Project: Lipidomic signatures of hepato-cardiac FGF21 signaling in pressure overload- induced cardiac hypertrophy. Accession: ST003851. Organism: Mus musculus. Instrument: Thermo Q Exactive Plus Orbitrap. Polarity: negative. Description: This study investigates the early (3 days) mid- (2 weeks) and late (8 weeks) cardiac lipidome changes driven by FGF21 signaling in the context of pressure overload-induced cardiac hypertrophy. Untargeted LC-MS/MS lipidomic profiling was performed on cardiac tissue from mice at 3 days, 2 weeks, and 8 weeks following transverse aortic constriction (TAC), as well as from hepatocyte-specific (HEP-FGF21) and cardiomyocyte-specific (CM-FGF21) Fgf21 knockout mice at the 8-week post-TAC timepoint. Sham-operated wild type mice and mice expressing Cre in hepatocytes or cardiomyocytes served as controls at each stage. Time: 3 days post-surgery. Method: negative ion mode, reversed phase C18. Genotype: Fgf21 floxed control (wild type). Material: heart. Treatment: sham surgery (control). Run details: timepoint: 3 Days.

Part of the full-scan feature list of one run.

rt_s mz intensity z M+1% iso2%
448 245.004 1.0e5 - - -
448 397.031 1.0e5 - - -
448 206.972 9.1e4 - - -
448 216.992 8.4e4 - - -
448 331.003 8.0e4 - - -
448 377.025 7.2e4 - - -
448 515.052 6.3e4 - - -
448 653.045 7.6e4 - - -
448 164.996 7.6e4 - - -
448 449.024 7.4e4 - - -
448 287.013 7.4e4 - - -
448 315.028 7.3e4 - - -
449 212.997 8.7e4 - - -
449 332.999 8.1e4 - - -
449 577.013 6.8e4 - - -
449 693.038 6.3e4 - - -
450 176.997 9.7e4 - - -
450 321.018 8.3e4 - - -
450 359.015 7.4e4 - - -
450 255.006 6.9e4 - - -
450 230.988 8.3e4 - - -
450 399.010 8.3e4 - - -
450 180.991 8.0e4 - - -
450 734.514 7.9e4 - - -
450 249.016 6.8e4 - - -
450 573.038 6.7e4 - - -
450 613.050 6.6e4 - - -
451 197.002 1.0e5 - - -
451 300.992 9.6e4 - - -
451 182.986 7.5e4 - - -
451 509.044 7.0e4 - - -
452 455.014 9.9e4 - - -
452 794.535 9.7e4 - - -
452 467.014 8.8e4 - - -
452 154.991 8.4e4 - - -
452 691.042 7.3e4 - - -
452 239.014 6.9e4 - - -
452 403.002 6.3e4 - - -
452 228.992 6.3e4 - - -
452 890.593 2.5e5 1 57 -
452 323.014 1.6e5 - - -
452 605.044 6.9e4 - - -
452 174.998 6.9e4 - - -
452 823.552 6.7e4 - - -
452 171.006 6.7e4 - - -
452 211.001 6.6e4 - - -
453 465.018 1.0e5 - - -
453 391.003 9.6e4 - - -
453 537.018 7.5e4 - - -
453 348.994 6.7e4 - - -
454 245.004 1.2e5 - - -
454 379.021 6.4e4 - - -
454 342.856 1.3e5 - - -
454 265.011 1.1e5 - - -
454 308.998 9.8e4 - - -
454 904.608 8.7e4 - - -
454 230.988 8.3e4 - - -
454 984.513 8.0e4 - - -
454 477.018 7.3e4 - - -
454 643.041 7.3e4 - - -
454 411.010 7.0e4 - - -
454 296.997 6.4e4 - - -
455 222.999 1.3e5 - - -
455 341.858 1.2e5 - - -
455 315.008 8.0e4 - - -
455 274.996 7.9e4 - - -
455 665.044 6.5e4 - - -
456 792.557 1.8e5 1 54 -
456 950.560 1.1e5 1 59 -
456 235.000 9.4e4 - - -
456 899.567 6.6e4 - - -
457 985.512 1.7e5 1 60 -
457 226.994 1.4e5 - - -
457 209.004 1.2e5 - - -
457 369.036 9.6e4 - - -
457 277.011 9.5e4 - - -
457 363.010 8.4e4 - - -
457 776.562 8.2e4 1 79 -
457 252.991 7.8e4 - - -
457 431.033 7.4e4 - - -
457 435.008 6.9e4 - - -
457 212.997 1.2e5 - - -
457 268.986 7.7e4 - - -
457 204.989 7.4e4 - - -
457 641.026 6.8e4 - - -
458 373.011 1.3e5 - - -
458 333.019 1.2e5 - - -
458 511.040 9.5e4 - - -
458 418.997 8.0e4 - - -
458 217.009 7.7e4 - - -
458 795.540 6.5e4 - - -
458 651.029 6.3e4 - - -
459 152.996 1.3e5 - - -
459 206.988 1.0e5 - - -
459 305.023 1.0e5 - - -
459 832.513 9.6e4 1 54 -
459 433.049 7.7e4 - - -
459 417.017 7.6e4 - - -
459 912.457 1.6e5 - - -
459 437.024 1.2e5 - - -
